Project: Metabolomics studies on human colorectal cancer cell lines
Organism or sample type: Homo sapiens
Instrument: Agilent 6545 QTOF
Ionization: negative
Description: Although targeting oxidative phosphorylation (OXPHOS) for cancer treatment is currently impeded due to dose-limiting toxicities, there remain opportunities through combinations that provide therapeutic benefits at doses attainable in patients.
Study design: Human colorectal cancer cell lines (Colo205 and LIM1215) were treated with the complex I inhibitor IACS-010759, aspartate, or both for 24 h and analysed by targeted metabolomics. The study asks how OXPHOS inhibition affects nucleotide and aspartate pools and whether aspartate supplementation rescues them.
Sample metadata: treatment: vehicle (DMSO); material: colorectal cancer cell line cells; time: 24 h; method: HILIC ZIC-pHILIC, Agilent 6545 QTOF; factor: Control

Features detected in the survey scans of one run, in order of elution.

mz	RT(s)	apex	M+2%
129.053	1023	4.0e3	-
359.064	1024	2.5e3	-
314.116	1025	5.6e3	-
194.033	1025	2.6e3	-
358.060	1025	2.2e3	-
359.044	1026	4.4e3	-
327.129	1026	3.3e3	-
288.095	1026	3.0e3	-
286.060	1026	2.4e3	-
527.092	1027	2.2e3	-
336.078	1027	5.3e3	-
131.035	1027	3.5e3	-
239.158	1027	3.1e3	-
331.000	1027	2.4e3	-
291.152	1027	2.3e3	-
504.130	1027	2.0e3	-
357.074	1027	1.9e3	-
335.094	1028	2.5e3	-
84.046	1029	3.7e3	-
418.075	1029	3.7e3	-
560.898	1029	5.4e3	-
336.099	1029	2.3e3	-
108.026	1030	7.0e3	-
293.041	1030	4.8e3	-
291.130	1030	3.8e3	-
293.061	1030	3.3e3	-
483.073	1030	2.3e3	-
444.996	1030	2.1e3	-
167.060	1031	6.7e3	-
313.132	1031	5.7e3	-
315.023	1031	3.1e3	-
109.054	1031	3.3e3	-
207.036	1032	2.9e3	-
86.025	1032	2.6e3	-
171.006	1032	2.0e3	-
63.963	1032	1.9e3	-
109.041	1033	5.8e3	-
319.047	1033	4.8e3	-
207.055	1033	2.0e3	-
319.026	1033	8.3e3	-
101.084	1033	4.1e3	-
283.049	1033	2.7e3	-
143.047	1033	2.2e3	-
314.040	1034	2.6e3	-
270.076	1035	6.6e3	-
270.095	1035	3.1e3	-
242.979	1035	2.3e3	-
273.006	1035	2.7e3	-
80.966	1036	2.3e3	-
320.027	1036	2.2e3	-
279.027	1036	2.2e3	-
143.035	1037	2.8e3	-
307.078	1037	2.6e3	-
305.094	1038	2.1e3	-
292.078	1039	6.8e3	-
305.073	1039	3.6e3	-
448.003	1039	3.2e3	-
300.080	1039	2.3e3	-
207.058	1039	2.0e3	-
594.993	1039	1.9e3	-
420.002	1039	1.8e3	-
417.094	1040	4.6e3	-
603.987	1040	2.3e3	-
81.954	1040	5.6e3	-
127.007	1040	1.8e3	-
205.071	1041	4.4e3	-
319.047	1041	3.6e3	-
114.034	1041	2.0e3	-
230.039	1041	1.9e3	-
115.017	1042	3.5e3	-
115.004	1042	7.7e3	-
560.897	1042	5.7e3	-
279.046	1042	2.9e3	-
205.089	1042	1.9e3	-
1046.007	1043	3.4e3	-
267.071	1043	2.7e3	-
127.024	1043	2.3e3	-
394.997	1044	3.0e3	-
135.985	1044	2.0e3	-
279.026	1045	4.6e3	-
133.048	1045	4.4e3	-
128.022	1045	3.4e3	-
133.034	1046	7.3e3	-
271.023	1046	7.3e3	-
210.028	1046	2.5e3	-
376.964	1046	2.1e3	-
297.991	1047	4.4e3	-
134.035	1047	2.4e3	-
753.068	1048	2.8e3	-
111.001	1048	2.8e3	-
229.971	1048	2.1e3	-
299.969	1048	2.0e3	-
154.012	1049	5.2e3	-
116.085	1049	3.5e3	-
775.048	1049	3.0e3	27
154.031	1049	2.8e3	-
632.069	1049	2.6e3	-
377.947	1049	2.2e3	-
89.043	1049	2.2e3	-
416.959	1049	2.1e3	-
